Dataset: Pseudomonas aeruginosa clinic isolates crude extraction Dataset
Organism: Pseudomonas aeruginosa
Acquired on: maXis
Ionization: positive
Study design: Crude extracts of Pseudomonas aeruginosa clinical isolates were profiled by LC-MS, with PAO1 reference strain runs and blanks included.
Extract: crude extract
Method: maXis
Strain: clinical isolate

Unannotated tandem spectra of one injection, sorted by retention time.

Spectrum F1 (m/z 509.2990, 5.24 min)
215.8448|6%;
244.1631|8%;
260.1577|9%;
261.1597|6%;
261.8940|5%;
265.2070|5%;
266.1432|100%;
267.1483|23%;
275.0664|5%;
284.1557|9%;
298.1292|6%;
299.0660|7%;
321.1961|7%;
331.1519|5%;
336.8541|5%;
339.2139|6%;
341.6681|8%;
370.8748|12%;
381.2929|5%;
385.8390|5%;
388.9003|6%;
408.6556|5%;
409.0841|6%;
411.7979|6%;
417.6510|6%;
436.7875|7%;
445.6532|7%;
464.0439|5%

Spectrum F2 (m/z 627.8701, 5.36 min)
197.1312|9%;
213.1232|9%;
229.1228|9%;
240.8548|9%;
244.1620|100%;
245.1638|43%;
266.1428|10%;
339.8872|9%;
360.1738|11%;
363.1393|10%;
368.1545|9%;
384.7068|10%;
393.7202|9%;
394.2216|10%;
402.1557|9%;
409.1865|9%;
413.4989|10%;
420.1180|9%;
424.1024|11%;
428.8467|10%;
429.3287|9%;
464.8604|11%;
496.1174|9%;
506.3032|16%;
510.1352|9%;
530.4829|11%;
546.2385|10%;
618.2593|9%

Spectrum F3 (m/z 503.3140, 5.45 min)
242.1479|3%;
244.1632|100%;
245.1655|20%;
258.1778|15%;
259.1810|4%;
260.1567|24%;
261.1613|7%

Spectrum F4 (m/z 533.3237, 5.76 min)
258.1770|4%;
260.1567|14%;
261.1602|3%;
270.1774|26%;
271.1801|22%;
272.1927|38%;
273.1986|10%;
274.1725|100%;
275.1753|24%

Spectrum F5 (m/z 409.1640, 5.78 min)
148.9852|10%;
158.0635|12%;
188.2113|10%;
206.9095|12%;
256.8828|10%;
271.9513|10%;
281.8914|11%;
289.0014|11%;
289.9320|10%;
291.0643|11%;
321.2046|45%;
322.3080|26%;
323.3034|11%;
332.8551|22%;
332.9847|12%;
339.2141|63%;
340.2186|27%;
341.2256|12%;
351.8274|11%;
352.1310|20%;
352.8590|27%;
353.8225|10%;
357.2233|11%;
368.8687|13%;
370.8710|25%;
376.9824|11%;
393.3774|14%;
409.1654|100%

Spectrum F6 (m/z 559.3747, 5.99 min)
270.1767|28%;
271.1804|7%;
272.1939|100%;
273.1960|16%;
274.2003|5%;
285.2000|4%;
288.1880|60%;
289.1916|12%;
292.1605|6%;
294.1750|5%

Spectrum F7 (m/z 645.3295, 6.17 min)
226.1100|5%;
273.1104|5%;
281.1331|7%;
313.2658|8%;
315.0960|30%;
339.2090|6%;
341.9843|6%;
345.1808|6%;
347.1687|14%;
348.1881|5%;
353.2194|53%;
362.1545|5%;
386.4761|6%;
391.1079|5%;
455.7452|5%;
475.2016|9%;
498.1619|5%;
499.2734|25%;
500.2814|8%;
507.8894|5%;
536.0691|7%;
579.5899|5%;
585.9184|6%;
605.2617|6%;
626.2426|5%;
633.1555|6%;
643.1494|7%;
645.3301|100%

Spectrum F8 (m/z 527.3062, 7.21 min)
160.0716|6%;
172.0665|8%;
173.0845|6%;
187.0502|6%;
211.1232|62%;
242.1438|12%;
244.1654|11%;
245.1821|6%;
258.0296|7%;
260.1579|7%;
268.1584|6%;
270.1779|26%;
271.1852|9%;
327.1077|8%;
341.2344|6%;
354.2673|12%;
357.1782|49%;
358.1840|12%;
370.2665|6%;
381.2503|56%;
382.2520|17%;
385.1847|8%;
411.1914|10%;
428.2414|6%;
509.3012|33%;
511.3188|14%;
525.3347|12%;
527.3077|100%

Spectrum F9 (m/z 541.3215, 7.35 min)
168.9822|9%;
187.0516|12%;
211.1259|17%;
221.9895|8%;
256.1423|9%;
258.1406|14%;
282.1479|8%;
300.9815|9%;
301.0885|11%;
311.0985|13%;
326.8610|8%;
339.2092|10%;
357.1818|47%;
358.1794|11%;
371.1917|9%;
395.2655|70%;
395.3282|13%;
395.4743|21%;
396.2706|13%;
396.6978|9%;
409.1583|10%;
433.4663|11%;
451.4746|12%;
523.3219|12%;
524.3145|15%;
525.2875|11%;
539.3478|24%;
541.3212|100%

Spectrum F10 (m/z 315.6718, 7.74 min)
72.8898|50%;
106.0827|51%;
120.0216|49%;
163.0206|45%;
172.1295|51%;
174.0494|74%;
175.0587|75%;
197.0447|50%;
202.0742|70%;
203.0923|66%;
204.0938|48%;
209.0796|89%;
221.0966|66%;
237.1109|55%;
241.9023|52%;
245.0249|49%;
245.0980|100%;
249.1327|54%;
255.1189|66%;
262.1838|49%;
267.0566|49%;
267.1476|45%;
273.1310|56%;
273.3405|47%;
287.0557|45%;
300.9022|60%;
305.1174|77%;
305.1935|49%

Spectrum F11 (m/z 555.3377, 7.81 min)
205.8893|9%;
211.1262|43%;
212.1295|20%;
224.2803|9%;
239.1546|11%;
258.1428|11%;
260.1614|19%;
267.1476|9%;
270.1808|13%;
272.1920|18%;
272.2466|9%;
273.1932|15%;
275.0895|9%;
286.1703|16%;
288.1817|9%;
312.9657|11%;
357.1780|37%;
358.1820|22%;
396.0522|9%;
409.2818|40%;
410.2823|14%;
411.2854|11%;
437.2366|9%;
452.2234|9%;
537.3350|23%;
540.3930|12%;
553.3255|10%;
555.3351|100%

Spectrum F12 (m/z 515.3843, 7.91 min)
231.1366|6%;
350.2488|100%;
350.7501|43%;
351.2507|10%;
351.7516|5%;
359.2553|3%

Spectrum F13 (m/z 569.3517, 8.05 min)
169.0459|15%;
219.1643|19%;
226.9452|21%;
239.1569|17%;
256.0684|14%;
259.1427|14%;
260.1491|15%;
276.1528|28%;
279.2154|14%;
286.1758|14%;
326.1385|18%;
329.0871|22%;
376.2798|13%;
385.2104|16%;
399.1816|14%;
423.2980|58%;
424.3040|13%;
424.6801|16%;
425.3055|13%;
484.7705|14%;
485.1165|14%;
533.3408|14%;
535.3322|16%;
551.3344|17%;
553.3254|30%;
566.4134|14%;
567.3848|36%;
569.3485|100%

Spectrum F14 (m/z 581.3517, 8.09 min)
148.8298|7%;
170.0456|6%;
210.0456|6%;
228.1033|5%;
237.1328|6%;
239.1548|36%;
277.2182|5%;
288.1884|7%;
372.1896|6%;
383.1960|7%;
385.2088|38%;
386.2061|11%;
395.1542|5%;
429.3658|6%;
430.7848|6%;
435.2996|44%;
436.2934|13%;
437.3018|8%;
439.2286|7%;
457.7772|5%;
458.2199|5%;
463.7332|6%;
469.2880|6%;
483.1208|5%;
495.6523|5%;
563.3467|18%;
564.3563|20%;
581.3500|100%

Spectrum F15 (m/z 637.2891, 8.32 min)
64.0910|3%;
153.8507|3%;
203.0112|3%;
239.0341|3%;
295.0984|5%;
307.2616|3%;
312.8812|3%;
332.8395|3%;
337.0133|8%;
392.0407|4%;
393.0750|28%;
394.0811|6%;
395.0870|3%;
449.3897|3%;
467.1274|4%;
500.4286|4%;
525.1668|18%;
526.1644|10%;
527.1777|4%;
535.3133|4%;
567.2586|3%;
578.4986|3%;
581.2273|100%;
582.2297|39%;
583.2286|12%;
593.4581|4%;
594.4880|3%;
637.2899|26%

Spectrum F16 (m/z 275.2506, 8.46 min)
104.0497|17%;
111.1173|16%;
125.0902|17%;
130.0583|16%;
133.0457|17%;
142.0087|15%;
147.0649|13%;
148.0664|14%;
149.1357|14%;
150.0188|16%;
159.0675|22%;
162.0671|18%;
169.0484|14%;
172.0709|28%;
173.9716|15%;
174.0515|25%;
175.0590|100%;
176.0598|25%;
189.0755|18%;
197.0419|16%;
201.0688|17%;
202.0789|15%;
214.0862|14%;
246.3027|15%;
247.1056|17%;
258.1137|18%;
258.1479|17%;
273.1996|27%

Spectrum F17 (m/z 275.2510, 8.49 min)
82.8907|11%;
95.0814|11%;
99.9801|11%;
124.9790|11%;
130.0595|11%;
132.0770|15%;
144.0592|14%;
145.1236|10%;
147.0600|11%;
157.0423|17%;
160.0653|11%;
161.0659|14%;
162.0519|12%;
173.0703|15%;
174.0450|14%;
174.0739|12%;
175.0581|100%;
176.0607|13%;
186.0468|12%;
188.0672|17%;
189.0746|11%;
189.1074|10%;
191.0572|15%;
202.0770|13%;
243.9143|12%;
258.1334|13%;
273.1874|22%;
273.2071|17%

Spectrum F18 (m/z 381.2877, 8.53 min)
130.9935|26%;
133.0320|18%;
173.0441|17%;
174.9962|23%;
189.0008|17%;
191.0517|17%;
213.0079|19%;
215.0506|17%;
219.1330|18%;
223.0428|19%;
226.1578|18%;
295.1857|100%;
296.1862|19%;
307.0786|18%;
313.1557|17%;
313.1984|54%;
314.1949|36%;
321.2004|26%;
322.1956|19%;
331.2089|85%;
332.2122|25%;
338.9015|17%;
339.2176|39%;
340.2154|18%;
341.2235|47%;
349.2220|18%;
358.2374|19%;
359.2356|18%

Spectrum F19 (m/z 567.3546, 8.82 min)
139.0730|15%;
154.1618|12%;
158.9585|20%;
165.1608|14%;
220.0733|15%;
226.9417|14%;
268.1596|12%;
277.1700|63%;
278.1870|15%;
279.1390|13%;
279.1887|32%;
286.1723|15%;
312.8727|14%;
314.2020|15%;
316.1158|15%;
327.1518|100%;
328.1563|21%;
328.1883|15%;
329.1590|22%;
333.2352|17%;
362.8438|14%;
379.2024|13%;
390.8483|20%;
424.1884|16%;
505.0847|13%;
510.3148|13%;
521.2238|15%;
565.4659|13%

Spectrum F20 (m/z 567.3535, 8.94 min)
89.0645|6%;
140.1235|8%;
158.9588|15%;
159.0603|7%;
193.1126|7%;
226.9412|14%;
244.1659|6%;
250.1761|6%;
254.9778|6%;
272.1923|17%;
277.1701|100%;
278.1711|34%;
279.1805|10%;
284.1695|7%;
286.1791|7%;
287.1681|6%;
288.2026|7%;
300.8608|7%;
313.1695|8%;
314.2090|13%;
327.1509|61%;
328.1548|21%;
329.1556|13%;
350.8730|7%;
457.1476|6%;
482.3167|7%;
506.8027|7%;
567.3576|11%

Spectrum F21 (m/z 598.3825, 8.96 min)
135.1325|11%;
141.1614|10%;
163.1451|10%;
166.0824|10%;
173.0676|12%;
188.0967|15%;
215.1352|10%;
232.1253|11%;
258.1766|9%;
261.1606|9%;
274.8982|11%;
280.2733|10%;
288.1837|12%;
321.1718|10%;
336.2484|13%;
342.2382|14%;
360.0454|9%;
404.2765|10%;
433.3854|9%;
459.4725|10%;
461.2564|10%;
472.4863|10%;
587.3989|10%;
595.3736|10%;
595.9173|14%;
596.3770|11%;
596.8033|10%;
598.3802|100%

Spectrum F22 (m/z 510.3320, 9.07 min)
102.0672|3%;
129.0520|4%;
133.0870|3%;
144.0736|4%;
162.2089|3%;
166.0824|3%;
173.0833|3%;
198.9535|3%;
210.2532|4%;
232.1192|4%;
256.1416|3%;
285.2755|3%;
286.2757|4%;
288.9202|4%;
303.2841|4%;
323.2426|5%;
323.3642|3%;
330.8684|3%;
332.2700|3%;
345.2289|3%;
345.2576|3%;
347.8987|3%;
382.2549|3%;
439.3145|3%;
475.2748|4%;
507.7704|4%;
508.4204|3%;
510.3324|100%

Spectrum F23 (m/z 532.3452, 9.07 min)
158.9575|9%;
159.0578|10%;
173.0755|9%;
188.0967|13%;
200.0688|9%;
234.1115|11%;
239.1538|9%;
255.2892|11%;
258.0264|11%;
274.1765|10%;
276.1429|10%;
319.1787|11%;
327.2206|10%;
329.2357|17%;
330.2378|18%;
335.2789|12%;
345.1956|10%;
363.3137|9%;
372.7807|11%;
397.2178|16%;
465.2066|12%;
507.5552|10%;
513.3433|13%;
529.3519|11%;
529.3942|10%;
529.7868|9%;
530.3363|9%;
532.3456|100%

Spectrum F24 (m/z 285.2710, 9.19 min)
47.9878|12%;
49.0115|10%;
92.8851|9%;
132.1136|9%;
137.1050|10%;
146.0557|19%;
147.0636|18%;
158.0935|10%;
160.0653|11%;
170.1156|9%;
173.1985|11%;
174.0491|18%;
175.0586|100%;
176.0613|18%;
181.0469|10%;
182.9332|11%;
186.0487|79%;
187.0576|10%;
188.0627|45%;
189.0714|9%;
190.0715|9%;
200.0644|10%;
202.0788|35%;
214.0814|20%;
226.1399|10%;
230.0390|10%;
237.1371|12%;
273.1465|10%

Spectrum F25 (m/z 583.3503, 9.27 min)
90.0489|12%;
104.0663|9%;
144.1762|11%;
158.9625|9%;
190.8510|10%;
208.7820|9%;
223.2835|14%;
226.1758|11%;
240.9072|10%;
281.1305|100%;
281.2665|13%;
282.1393|73%;
288.1827|9%;
289.0115|10%;
303.1595|13%;
330.2427|10%;
355.0845|10%;
372.7731|12%;
392.8643|12%;
422.9112|11%;
423.2277|15%;
462.8041|10%;
497.2744|10%;
504.7539|12%;
522.3397|75%;
580.3323|9%;
581.3706|10%;
583.3491|96%

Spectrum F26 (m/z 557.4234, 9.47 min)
149.0361|6%;
173.0755|9%;
216.9185|10%;
220.9229|8%;
240.9125|6%;
256.1257|6%;
256.1734|6%;
260.1509|8%;
271.2072|7%;
274.1679|9%;
280.6931|7%;
283.1611|6%;
285.2703|6%;
288.9226|6%;
294.0070|7%;
308.8997|13%;
312.2904|5%;
330.8751|10%;
346.8347|6%;
430.2966|6%;
434.8857|6%;
487.3621|5%;
494.4088|5%;
554.3478|6%;
554.4037|9%;
554.8727|10%;
555.2286|5%;
557.4244|100%

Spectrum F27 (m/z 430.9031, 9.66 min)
90.1169|13%;
90.9705|7%;
107.9717|10%;
129.9801|10%;
133.0572|11%;
144.9224|8%;
156.9850|8%;
158.9583|100%;
162.9952|10%;
179.9993|11%;
213.1211|13%;
226.9434|36%;
228.9904|9%;
249.0731|8%;
264.0034|8%;
266.0077|12%;
268.1629|9%;
278.8997|10%;
300.8815|11%;
305.2236|9%;
312.3010|5%;
322.8654|11%;
323.8580|14%;
366.8329|6%;
398.4547|10%;
410.7330|5%;
417.1349|7%;
429.2950|11%

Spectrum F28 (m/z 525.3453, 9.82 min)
122.8975|5%;
153.1164|5%;
163.8623|5%;
166.0337|5%;
181.0469|5%;
198.0959|5%;
200.9786|5%;
206.9696|4%;
209.0206|5%;
218.8916|5%;
235.1594|8%;
263.1892|13%;
285.1417|100%;
286.1414|9%;
287.1394|13%;
288.1518|5%;
308.0029|5%;
313.1715|79%;
314.1754|10%;
315.1733|9%;
320.8545|5%;
322.8546|5%;
326.2499|5%;
344.8151|4%;
358.2022|6%;
359.1741|5%;
481.2776|4%;
525.3412|36%

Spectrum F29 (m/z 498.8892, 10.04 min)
135.1001|7%;
143.8946|9%;
157.0249|6%;
158.9596|100%;
159.9609|10%;
160.9599|7%;
193.0418|8%;
200.1054|8%;
208.2162|8%;
226.9445|90%;
227.9471|7%;
228.9573|6%;
228.9964|7%;
242.1468|7%;
252.8711|8%;
256.8775|10%;
322.6671|9%;
330.1958|7%;
355.1557|9%;
390.8484|11%;
412.4965|9%;
455.2867|7%;
463.2664|7%;
496.3870|7%;
496.8129|9%;
497.2874|9%;
497.2961|8%;
497.3439|8%

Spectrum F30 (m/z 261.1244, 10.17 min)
65.0467|6%;
88.0910|5%;
97.8574|5%;
107.9552|6%;
133.0503|5%;
137.0491|5%;
141.1709|6%;
146.0557|17%;
147.0625|15%;
148.0604|5%;
153.0352|5%;
161.0381|6%;
162.0489|6%;
166.1644|5%;
166.9011|5%;
175.0577|100%;
176.0615|29%;
184.1053|5%;
186.0482|5%;
186.0889|6%;
188.0644|5%;
189.0697|5%;
202.0855|10%;
205.1052|5%;
206.1377|5%;
216.1722|6%;
248.1285|5%;
261.1271|10%

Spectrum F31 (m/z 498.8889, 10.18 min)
90.9724|6%;
111.1529|7%;
150.1235|7%;
158.9602|100%;
159.9672|8%;
161.0104|8%;
184.8807|6%;
226.9449|72%;
235.0314|6%;
240.9628|6%;
246.0780|6%;
257.1677|7%;
284.1929|7%;
300.8853|6%;
362.8493|11%;
366.8329|8%;
368.8013|6%;
406.3107|8%;
434.8152|7%;
455.3037|6%;
457.3250|6%;
459.3020|6%;
495.8112|8%;
496.3076|7%;
496.4010|6%;
496.4674|7%;
496.8116|12%;
497.3245|8%

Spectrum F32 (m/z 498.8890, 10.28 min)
52.9692|6%;
70.9316|5%;
139.1105|5%;
140.9582|6%;
152.9491|6%;
158.9600|100%;
200.9222|5%;
226.9455|50%;
227.9490|5%;
252.1273|5%;
252.8669|5%;
254.1527|5%;
260.1618|9%;
261.1606|6%;
275.3238|6%;
284.1527|5%;
324.1766|6%;
362.8438|5%;
457.3262|6%;
457.3560|6%;
469.3483|5%;
482.7712|6%;
496.3227|11%;
496.4054|7%;
496.5251|6%;
496.8293|11%;
496.8664|5%;
497.2788|7%

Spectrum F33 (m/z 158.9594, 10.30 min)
65.9789|12%;
71.9183|18%;
86.0476|16%;
95.9542|13%;
96.0400|17%;
102.0451|13%;
104.0483|16%;
105.0527|18%;
115.0513|18%;
117.0548|25%;
119.0538|12%;
120.0773|16%;
129.0407|19%;
130.0618|14%;
131.0553|58%;
132.0780|16%;
136.1216|11%;
141.8262|17%;
142.0585|15%;
143.0709|18%;
144.0774|6%;
145.0716|100%;
145.1547|6%;
146.0792|62%;
157.0872|14%

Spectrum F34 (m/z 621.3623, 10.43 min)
263.1904|8%;
313.1723|100%;
314.1752|18%;
315.1689|7%;
553.3757|81%;
554.3787|27%;
555.3758|10%

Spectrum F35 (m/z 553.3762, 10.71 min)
226.9475|3%;
230.9329|3%;
254.7746|3%;
260.1605|4%;
263.1917|8%;
313.1718|100%;
314.1766|14%;
390.8405|3%;
503.3562|3%;
549.8565|3%;
550.6161|3%;
551.3380|5%;
553.3749|26%

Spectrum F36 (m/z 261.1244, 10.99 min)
102.8524|10%;
103.1148|8%;
123.1380|8%;
130.0572|8%;
131.0640|8%;
134.0551|8%;
146.0560|9%;
147.0646|20%;
159.0377|9%;
159.9194|7%;
161.0558|9%;
170.0534|7%;
175.0582|100%;
176.0608|13%;
176.7821|8%;
177.0605|8%;
186.0862|10%;
188.0650|29%;
189.0686|8%;
190.0833|8%;
191.0957|9%;
204.1009|9%;
204.7578|9%;
220.0792|9%;
245.1101|11%;
247.1268|14%;
248.1242|9%;
261.1245|23%

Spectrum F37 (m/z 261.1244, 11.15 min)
73.0478|9%;
79.9580|10%;
118.0598|9%;
119.0256|8%;
119.8843|8%;
135.0423|10%;
144.9152|10%;
146.0553|22%;
147.0618|13%;
160.0703|8%;
175.0580|100%;
175.1015|10%;
176.0609|21%;
186.7970|9%;
188.0652|29%;
189.0705|9%;
202.0847|13%;
221.0954|9%;
229.1319|8%;
231.0870|10%;
241.1346|11%;
245.1101|14%;
246.1109|9%;
247.1197|14%;
247.9944|8%;
249.1296|8%;
258.1159|9%;
261.1235|49%

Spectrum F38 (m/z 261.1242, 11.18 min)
65.9401|6%;
68.0205|4%;
113.0356|5%;
114.0933|4%;
127.9607|8%;
130.0618|6%;
134.0525|4%;
146.0563|4%;
147.0639|17%;
152.0574|9%;
163.0714|4%;
167.1967|5%;
174.1001|4%;
175.0574|100%;
176.0640|26%;
187.0564|4%;
188.0672|14%;
189.0689|8%;
189.8357|5%;
204.0980|5%;
214.1445|4%;
231.0931|9%;
245.1176|5%;
248.1448|4%;
252.1779|4%;
258.0967|6%;
259.1815|4%;
261.1236|12%

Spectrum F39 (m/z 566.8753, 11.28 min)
76.0531|3%;
90.0640|3%;
130.9889|4%;
135.9685|3%;
155.1933|4%;
158.9611|35%;
159.9647|4%;
173.8771|3%;
186.1785|5%;
225.9365|4%;
226.2027|3%;
226.9455|100%;
227.9479|12%;
228.9491|6%;
237.2199|4%;
270.9157|3%;
284.2265|4%;
294.9358|3%;
310.3217|3%;
312.8672|3%;
314.8828|4%;
346.0276|3%;
391.7218|3%;
419.1931|3%;
503.3160|3%;
564.6041|4%;
565.3322|3%

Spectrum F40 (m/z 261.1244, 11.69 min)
56.9033|6%;
64.9137|8%;
95.9289|8%;
102.9735|6%;
112.0880|8%;
126.9457|7%;
130.0618|6%;
130.9229|9%;
135.0701|7%;
146.0633|9%;
147.0659|13%;
161.0457|8%;
170.1234|8%;
170.8480|7%;
172.0669|7%;
174.0547|8%;
175.0573|100%;
176.0645|19%;
188.0647|43%;
190.0715|7%;
203.2096|7%;
210.0917|7%;
222.7726|6%;
231.0961|7%;
234.1054|6%;
246.0967|7%;
246.1342|9%;
256.0366|10%

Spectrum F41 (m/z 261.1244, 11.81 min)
89.0870|10%;
102.0451|8%;
124.9212|7%;
130.0618|13%;
133.0503|9%;
134.0848|7%;
137.9541|8%;
138.1130|8%;
141.0267|9%;
146.0569|8%;
147.0614|10%;
148.0640|8%;
158.0560|8%;
162.0519|13%;
175.0571|100%;
176.0616|12%;
176.0820|10%;
187.0527|17%;
188.0657|21%;
189.0731|9%;
197.7629|7%;
199.1696|11%;
203.0962|9%;
245.1148|8%;
248.1291|24%;
248.7812|9%;
249.1182|8%;
261.1241|21%

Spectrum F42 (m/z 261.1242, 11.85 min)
55.9278|8%;
58.9042|10%;
81.0019|10%;
103.0542|9%;
109.0969|8%;
126.9435|9%;
128.0552|10%;
133.0480|9%;
137.1003|9%;
146.0576|16%;
147.0639|27%;
147.8438|8%;
154.8021|8%;
162.0544|8%;
175.0305|8%;
175.0570|100%;
176.0647|27%;
188.0653|16%;
189.0648|10%;
202.0798|11%;
208.1244|9%;
218.1213|11%;
234.1115|10%;
235.1229|11%;
237.0085|8%;
246.1123|8%;
248.1220|11%;
261.1219|43%

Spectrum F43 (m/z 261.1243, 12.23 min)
45.9500|9%;
98.0346|7%;
107.9759|7%;
117.8545|8%;
118.0641|8%;
133.0572|7%;
134.0594|8%;
146.9118|9%;
147.0666|10%;
153.8705|9%;
159.8766|6%;
160.0628|8%;
163.0511|8%;
174.9594|9%;
175.0199|8%;
175.0576|100%;
176.0622|14%;
188.0659|21%;
189.0691|7%;
191.1754|9%;
208.0469|8%;
215.1615|7%;
231.0810|9%;
232.0890|7%;
247.0837|7%;
248.1224|15%;
258.8770|11%;
261.1271|31%

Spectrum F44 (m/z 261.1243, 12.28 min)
104.0480|8%;
112.8897|6%;
118.0338|5%;
118.0619|6%;
130.0609|7%;
133.0482|5%;
145.8505|7%;
146.0524|11%;
147.0654|7%;
149.8556|7%;
150.9288|6%;
161.0508|9%;
165.9619|6%;
174.1264|8%;
175.0579|100%;
176.0633|18%;
177.0706|7%;
183.1027|6%;
187.0507|9%;
188.0285|7%;
188.0653|22%;
189.0725|9%;
200.0998|6%;
219.0888|5%;
230.0843|7%;
243.1662|7%;
248.1211|11%;
261.1240|37%

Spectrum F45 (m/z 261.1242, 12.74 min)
47.9217|7%;
49.0254|6%;
74.8971|8%;
95.9913|6%;
98.9169|8%;
112.8749|6%;
130.0686|8%;
134.9476|7%;
146.0534|11%;
147.0618|11%;
148.0664|6%;
162.0519|6%;
165.8415|7%;
175.0577|100%;
176.0613|25%;
188.0665|17%;
189.0737|7%;
190.0687|11%;
200.1026|6%;
230.9873|7%;
233.0080|7%;
244.1069|7%;
245.1150|8%;
246.1129|8%;
247.1255|10%;
248.1210|6%;
249.1296|6%;
259.1171|7%

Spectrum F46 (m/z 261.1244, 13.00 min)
94.0466|8%;
129.8645|6%;
131.0732|10%;
138.0218|10%;
146.0163|7%;
146.0570|11%;
147.0676|15%;
155.1661|10%;
162.0489|9%;
163.0536|8%;
174.0450|7%;
175.0584|100%;
176.0612|57%;
177.0626|7%;
187.0616|6%;
188.0647|12%;
201.0604|7%;
202.0770|8%;
205.9179|8%;
209.1184|11%;
219.1624|6%;
221.9599|8%;
232.0859|8%;
234.1142|9%;
247.1149|13%;
249.1273|7%;
259.1779|9%;
261.1215|25%

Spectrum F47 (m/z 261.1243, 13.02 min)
54.9090|10%;
82.0633|7%;
100.9910|9%;
116.1013|7%;
132.0725|8%;
146.0283|11%;
146.0557|24%;
147.0629|29%;
160.0628|10%;
162.0544|10%;
164.1680|8%;
174.0497|6%;
175.0567|100%;
176.0638|7%;
184.7861|6%;
186.0509|8%;
188.0632|6%;
189.0802|9%;
189.1129|8%;
202.0827|8%;
231.0901|9%;
244.1069|9%;
245.1131|5%;
246.0811|5%;
247.1338|7%;
248.1239|6%;
259.1267|6%;
261.1215|17%

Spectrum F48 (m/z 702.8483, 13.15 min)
97.8869|5%;
109.0595|5%;
158.9604|15%;
161.9861|5%;
208.0785|7%;
224.2118|6%;
226.9455|100%;
226.9932|5%;
227.9513|8%;
294.9337|14%;
303.8802|5%;
312.2939|6%;
327.2242|6%;
335.0131|5%;
336.8687|5%;
362.9195|45%;
365.2689|5%;
374.3262|5%;
382.8792|5%;
421.0440|7%;
426.8636|6%;
430.9013|21%;
431.9099|6%;
464.1830|5%;
513.8212|5%;
517.2761|5%;
546.2664|5%;
602.2316|6%

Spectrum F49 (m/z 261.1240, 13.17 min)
98.0228|9%;
100.1273|9%;
111.8944|11%;
129.8463|9%;
133.0503|10%;
137.1236|11%;
144.0401|12%;
146.0572|9%;
147.0640|11%;
162.0519|10%;
174.0555|10%;
175.0560|100%;
176.0594|21%;
177.0652|9%;
177.0837|12%;
180.9252|11%;
185.0809|11%;
185.0999|12%;
189.0719|9%;
194.9007|9%;
212.9092|10%;
214.1183|9%;
220.9949|9%;
223.9200|11%;
237.0055|10%;
248.1243|11%;
259.1395|9%;
261.1246|38%

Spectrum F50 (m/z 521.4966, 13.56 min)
300.9056|20%;
364.0686|17%;
386.4654|21%;
395.9757|18%;
402.1278|23%;
424.4583|18%;
427.2747|24%;
431.8134|21%;
442.4790|64%;
450.7738|21%;
451.4773|100%;
456.7989|23%;
458.8162|19%;
460.7610|20%;
460.7910|21%;
472.7760|17%;
480.4674|35%;
480.9679|18%;
488.4649|19%;
489.4772|45%;
489.9695|22%;
498.4854|60%;
498.7525|20%;
498.9796|27%;
507.4860|45%;
508.1200|18%;
508.7883|18%;
516.4849|26%

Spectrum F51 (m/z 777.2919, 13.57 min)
153.0647|14%;
302.3046|10%;
330.0946|10%;
332.9847|9%;
336.9162|9%;
345.0020|16%;
369.0415|9%;
404.9992|24%;
411.1021|10%;
412.0966|10%;
421.0302|100%;
422.0283|83%;
423.0249|13%;
424.0346|11%;
439.0412|33%;
440.0412|12%;
463.0726|45%;
464.0759|44%;
481.1024|11%;
515.0702|26%;
516.0778|10%;
542.4239|9%;
544.0836|12%;
556.4385|10%;
590.7526|10%;
610.1896|9%;
614.3682|8%;
627.1538|9%

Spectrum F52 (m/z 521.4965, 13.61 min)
283.0406|17%;
345.3620|16%;
346.9977|16%;
348.9828|16%;
377.4614|20%;
386.4631|33%;
386.9663|28%;
403.9926|18%;
406.7198|18%;
414.4702|18%;
424.4599|27%;
426.4486|17%;
433.9695|15%;
438.8311|19%;
442.4777|37%;
443.5436|22%;
451.4810|65%;
466.7965|22%;
480.4725|58%;
481.0072|16%;
481.1501|16%;
489.4776|32%;
489.9695|22%;
498.4815|80%;
498.9815|22%;
499.0635|17%;
507.4837|100%;
507.9930|24%
